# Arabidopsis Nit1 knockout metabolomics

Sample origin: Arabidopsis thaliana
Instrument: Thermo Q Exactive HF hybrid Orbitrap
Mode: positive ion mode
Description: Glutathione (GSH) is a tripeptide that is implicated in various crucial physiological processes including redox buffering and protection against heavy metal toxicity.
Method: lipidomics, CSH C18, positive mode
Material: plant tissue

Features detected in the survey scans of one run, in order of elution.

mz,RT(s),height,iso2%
581.4211,161,6.3e5,-
761.4834,161,5.9e5,14
131.1625,161,5.6e5,-
324.2172,161,2.8e6,-
282.2218,163,5.8e5,-
325.2208,163,5.8e5,-
301.1412,164,2.6e6,-
790.5238,165,7.2e5,67
654.4348,166,2.0e6,8
825.4769,166,9.1e5,24
676.4170,166,6.2e5,-
803.4913,166,5.2e5,-
820.5210,166,5.1e5,-
379.2822,166,5.3e6,-
623.4076,166,3.2e6,10
565.4045,166,1.0e6,-
181.1224,166,8.5e5,-
387.1821,166,4.7e5,-
973.5503,167,6.3e5,-
353.3052,167,5.2e5,10
794.5037,168,6.9e5,29
599.4324,168,7.1e5,-
801.4750,168,6.8e5,-
778.5113,169,1.9e6,19
599.4098,170,3.8e6,-
748.4768,170,3.4e6,10
227.2120,170,1.2e6,-
473.4321,170,1.2e6,-
430.3644,170,1.0e6,-
770.4590,170,8.2e5,-
211.1697,170,6.8e5,-
250.1780,170,5.7e5,-
1149.3278,170,5.7e5,-
193.1589,170,5.6e5,-
270.2430,170,3.4e6,-
244.1911,170,1.1e6,-
208.1700,170,8.3e5,-
209.1540,170,7.7e5,-
214.0742,170,4.7e5,-
141.0005,170,3.4e6,-
214.1020,170,1.0e6,-
301.1412,171,3.0e6,-
567.4205,171,8.6e5,-
379.2823,172,4.8e6,3
842.4495,172,5.5e5,-
799.4615,173,1.6e6,-
374.3269,173,9.7e5,-
357.3004,173,6.4e5,-
776.5086,173,5.7e5,-
554.1768,173,5.1e5,34
150.3536,173,4.9e5,-
803.4882,173,6.4e5,8
824.5471,174,1.7e6,13
815.4933,174,9.7e5,-
636.4244,174,6.8e5,-
623.4078,175,1.6e6,9
1071.6393,175,5.0e5,-
801.4781,176,4.6e6,-
745.4896,176,3.5e6,12
796.5210,176,3.0e6,15
808.5579,176,1.2e6,-
802.5236,176,1.2e6,11
715.4035,176,6.7e5,-
760.4762,176,6.5e5,-
242.1208,176,5.6e5,-
727.4792,176,4.7e5,-
131.1625,176,7.8e5,-
757.4666,176,5.4e5,30
326.3056,177,7.9e5,-
716.4870,177,5.1e5,-
214.0993,177,8.8e5,-
518.3692,177,5.6e5,-
283.2634,178,1.7e6,-
850.5214,178,8.3e5,17
600.4153,178,2.5e6,-
430.3642,178,1.2e6,-
150.3535,178,7.8e5,-
181.1224,178,6.7e5,-
806.5420,178,5.9e5,-
150.3574,178,5.3e5,-
270.2430,179,5.0e6,-
794.5350,179,2.0e6,-
473.4319,179,1.4e6,-
599.4323,179,1.4e6,-
761.4840,179,1.2e6,16
581.4208,179,1.2e6,-
193.1589,179,1.0e6,-
227.2120,179,9.9e5,-
208.1700,179,9.2e5,-
211.1696,179,8.4e5,-
209.1539,179,7.8e5,-
175.1484,179,6.0e5,-
408.3088,179,5.1e6,3
270.2794,179,7.3e5,-
250.1780,179,6.4e5,-
1154.0042,180,3.1e6,-
1162.3333,180,7.5e5,-
310.3108,180,6.5e5,-
1161.9989,180,9.3e5,-
435.2699,180,6.6e5,-
345.3003,180,4.7e6,-
362.3269,180,3.7e6,-
327.2897,180,9.5e5,-
711.5756,180,7.0e5,-
284.2950,181,6.6e5,-
975.5656,181,3.1e6,18
829.5080,181,2.9e6,17
792.5191,181,1.6e6,-
799.4628,181,1.4e6,-
991.5618,181,1.2e6,22
986.6059,181,1.1e6,-
550.3592,181,9.8e5,-
555.3146,181,6.9e5,-
544.3640,181,6.4e5,-
845.5032,181,4.7e5,-
808.4747,182,3.0e6,13
970.6105,182,1.2e6,16
611.4675,182,1.0e6,10
830.4578,182,7.5e5,31
801.4775,182,3.7e6,17
796.5198,182,2.7e6,25
973.5506,182,2.1e6,-
715.4034,182,5.8e5,-
736.4767,182,5.4e5,-
968.5952,183,8.9e5,-
828.4963,183,7.4e5,-
808.5571,183,6.6e5,-
745.4896,183,1.9e6,16
778.5109,184,4.0e6,-
796.5503,184,7.7e5,-
1076.9008,184,3.8e6,-
827.4926,184,1.5e6,-
599.4325,184,1.2e6,-
581.4211,184,1.1e6,-
181.1224,184,9.0e5,-
467.2796,184,7.9e5,-
822.5363,184,7.3e5,-
1082.5725,184,6.4e5,-
623.4528,184,5.5e5,-
150.3535,184,5.0e5,-
311.2372,185,2.5e6,-
455.3348,186,5.3e6,4
600.4158,186,2.3e6,-
450.3794,186,1.8e6,-
352.3941,186,1.5e6,-
599.4094,186,1.5e6,-
1005.5772,186,6.4e5,29
579.4268,186,6.4e5,-
794.5345,186,5.2e5,-
379.2634,186,1.7e6,-
363.2686,186,7.4e5,-
415.3422,186,6.6e5,-
741.4711,187,1.1e6,-
557.4136,187,8.1e5,-
437.3421,187,8.7e5,-
535.4013,187,7.1e5,-
366.2643,187,6.6e5,-
819.4426,187,5.0e5,-
810.5370,188,3.2e6,-
757.4658,188,9.0e5,8
131.1625,188,8.9e5,-
513.3876,188,5.8e5,-
441.3941,189,1.3e6,-
481.3866,189,6.7e5,-
236.1678,189,2.0e6,-
754.4661,189,1.6e6,-
567.4204,189,1.6e6,-
479.2516,189,1.5e6,27
788.5436,189,1.1e6,-
636.4482,189,5.1e5,-
641.4028,189,5.0e5,-
814.5587,189,4.9e5,-
789.5153,189,4.8e5,-
811.4977,189,5.2e6,23
806.5434,189,3.1e6,35
437.2667,189,3.0e6,5
599.4322,189,2.6e6,-
581.4207,189,1.9e6,-
489.2804,189,1.7e6,-
761.4834,189,1.3e6,-
627.4628,189,1.3e6,-
708.5185,189,9.2e5,-
609.4513,189,7.1e5,-
650.4635,189,6.1e5,-
770.5338,189,5.9e5,-
799.4397,189,5.4e5,-
483.2633,189,5.0e5,-
1060.3461,189,4.9e5,-
826.5604,190,4.4e6,-
819.5968,190,2.9e6,13
485.3610,190,8.4e5,-
463.3787,190,4.8e5,-
1148.6722,190,9.1e5,-
786.5285,190,5.5e5,-
233.1124,190,4.9e5,-
444.3687,191,3.2e6,-
214.1019,191,1.1e6,-
844.4967,191,4.7e5,-
826.5206,192,7.6e5,-
428.7889,192,6.2e5,-
160.0230,192,5.2e5,-
852.5762,192,2.8e6,14
359.3159,192,1.4e6,-
131.1625,192,1.0e6,-
206.0895,192,7.3e5,-
747.5047,192,4.9e5,-
600.4167,192,3.1e6,-
828.4940,192,2.2e6,-
822.5660,192,1.4e6,-
782.5392,192,1.2e6,-
599.4099,192,1.2e6,-
803.4941,192,9.6e5,-
585.4532,192,8.8e5,-
843.5237,192,8.1e5,-
792.5182,192,7.8e5,-
150.3535,192,7.0e5,-
341.3057,192,6.2e5,-
407.3672,192,5.6e5,-
481.3866,192,5.0e5,-
491.3527,192,4.9e5,-
150.3574,192,4.7e5,-
973.5507,193,2.8e6,-
310.3107,193,2.7e6,-
413.2665,193,1.3e6,-
436.3424,193,9.7e5,-
968.5966,193,8.8e5,-
784.5123,193,7.9e5,-
871.4829,193,5.5e5,-
831.5213,193,5.4e5,-
666.4713,193,2.2e6,-
301.1412,193,2.0e6,-
688.4538,193,6.4e5,-
722.4772,193,6.2e5,-
441.7967,194,1.1e6,-
814.5159,194,4.9e5,-
425.3782,194,4.7e5,-
830.5546,194,1.7e6,11
818.5301,194,1.3e6,-
820.5493,194,1.1e6,-
922.5790,194,6.0e5,-
834.5261,194,5.1e5,-
181.1224,195,1.6e6,-
806.4568,195,1.2e6,-
849.5846,195,1.1e6,-
827.4931,195,8.8e5,-
410.7783,195,6.1e5,-
441.3732,195,5.4e5,-
800.4437,195,4.7e5,-
810.5289,195,1.8e6,-
599.4323,195,1.7e6,-
786.5286,195,1.5e6,-
527.3374,195,1.1e6,-
1071.5690,195,9.5e5,-
581.4206,195,9.0e5,-
190.6195,195,6.9e5,-
433.7991,195,6.5e5,-
761.4836,195,6.1e5,-
814.4842,195,4.3e6,46
812.5452,195,3.3e6,-
362.3418,195,4.7e5,-
571.4725,196,1.2e6,-
822.5286,196,1.1e6,-
140.0683,196,8.6e5,-
506.3393,196,8.2e5,-
298.3110,196,5.5e5,-
397.2717,196,5.1e6,-
267.2685,196,4.1e6,-
848.5809,196,2.4e6,-
489.3133,196,2.3e6,-
829.5089,196,2.2e6,-
557.4435,196,2.0e6,-
365.3237,196,1.5e6,-
736.5974,196,1.1e6,-
660.4607,196,1.0e6,-
791.5554,196,9.2e5,-
838.5675,196,6.0e5,-
249.2579,196,5.8e5,-
752.4866,196,5.6e5,-
972.6238,196,5.3e5,-
771.5006,196,5.3e5,-
150.3535,196,5.1e5,-
770.4967,196,5.1e5,-
760.5137,196,4.8e5,-
780.5249,197,5.2e6,19
757.4655,197,3.0e6,-
682.4667,197,2.0e6,-
599.4095,197,1.2e6,-
755.5086,197,1.0e6,-
285.2790,197,1.0e6,-
856.5713,197,9.6e5,-
772.5117,197,9.4e5,-
970.6104,197,7.7e5,-
776.5065,197,2.1e6,-
589.4103,197,2.1e6,-
629.4031,197,7.3e5,-
723.6328,197,7.1e5,-
736.4924,198,5.0e6,15
788.5077,198,4.5e6,18
790.5578,198,1.3e6,-
335.2586,198,9.5e5,-
585.4525,198,7.7e5,-
304.2636,198,7.4e5,-
744.5180,198,5.9e5,-
420.2902,198,5.7e5,-
798.5663,198,1.7e6,-
787.4971,198,1.4e6,-
130.0653,198,5.4e5,-
567.4203,198,2.0e6,-
627.4626,198,1.5e6,10
336.3264,198,1.2e6,-
262.2532,198,1.2e6,-
609.4521,198,1.1e6,-
770.5339,198,1.0e6,-
449.2857,198,5.9e5,-
131.1625,199,9.3e5,-
819.4428,199,3.5e6,43
814.4847,199,1.9e6,40
441.7968,200,5.8e5,-
407.3137,200,3.2e6,-
815.5269,200,6.4e5,-
402.3580,200,6.3e5,-
951.5676,200,5.3e5,-
843.5241,201,3.8e6,16
628.1956,201,2.5e6,40
730.4667,201,1.6e6,-
882.5869,201,1.1e6,21
788.5445,201,8.3e5,-
838.5685,201,1.7e6,14
826.5230,201,5.2e5,16
413.3418,202,1.9e6,-
479.3526,202,1.8e6,7
131.1629,202,1.0e6,-
519.3452,202,6.3e5,-
817.4717,202,2.3e6,14
324.2173,202,2.3e6,-
401.3420,202,1.5e6,-
312.3264,202,1.5e6,-
1007.5554,202,7.5e5,-
1002.6011,202,5.1e5,-
131.1625,202,1.1e6,-
785.4820,203,2.8e6,-
813.5153,203,1.7e6,-
214.1016,203,1.1e6,-
447.3837,203,4.9e5,-
301.1413,203,3.7e6,-
216.0946,203,7.8e5,-
854.5919,204,3.4e6,18
427.7994,204,1.0e6,-
765.4562,204,6.0e5,10
798.5651,204,2.4e6,13
814.5604,204,1.4e6,-
840.5398,204,1.3e6,12
256.2276,204,5.6e5,-
681.4956,204,5.2e5,-
830.5105,205,1.1e6,-
846.5130,205,9.6e5,-
583.4154,205,8.1e5,-
659.4824,205,7.4e5,-
776.5084,205,5.8e5,-
851.4703,205,4.8e5,-
815.5280,206,1.7e6,-
637.4689,206,7.7e5,-
805.5102,206,4.8e5,-
462.3432,206,2.6e6,-
797.5526,206,1.1e6,-
851.5999,206,1.0e6,-
442.8045,206,8.7e5,-
434.8070,206,7.7e5,-
730.4678,206,6.6e5,-
141.0006,206,3.5e6,-
784.5575,206,2.0e6,-
587.4672,206,9.4e5,-
267.2109,206,4.8e5,-
411.7863,207,8.3e5,-
219.0478,207,7.4e5,-
552.4790,207,6.9e5,-
1119.8545,207,5.6e5,-
218.1205,207,5.0e5,-
533.4146,207,3.8e6,-
459.3624,207,3.3e6,6
492.4046,207,3.1e6,-
137.8536,207,3.0e6,-
788.5447,207,2.8e6,14
167.0340,207,2.7e6,-
796.5495,207,2.7e6,-
549.4107,207,2.4e6,-
850.5961,207,2.1e6,-
307.2424,207,2.1e6,-
137.8571,207,2.0e6,-
345.2582,207,1.9e6,-
876.6355,207,1.9e6,-
261.1488,207,1.9e6,-
875.6316,207,1.8e6,-
822.5661,207,1.4e6,-
191.0704,207,1.4e6,-
138.1044,207,1.4e6,-
209.0810,207,1.3e6,-
121.0286,207,1.3e6,-
429.3158,207,1.3e6,-
435.3223,207,1.2e6,-
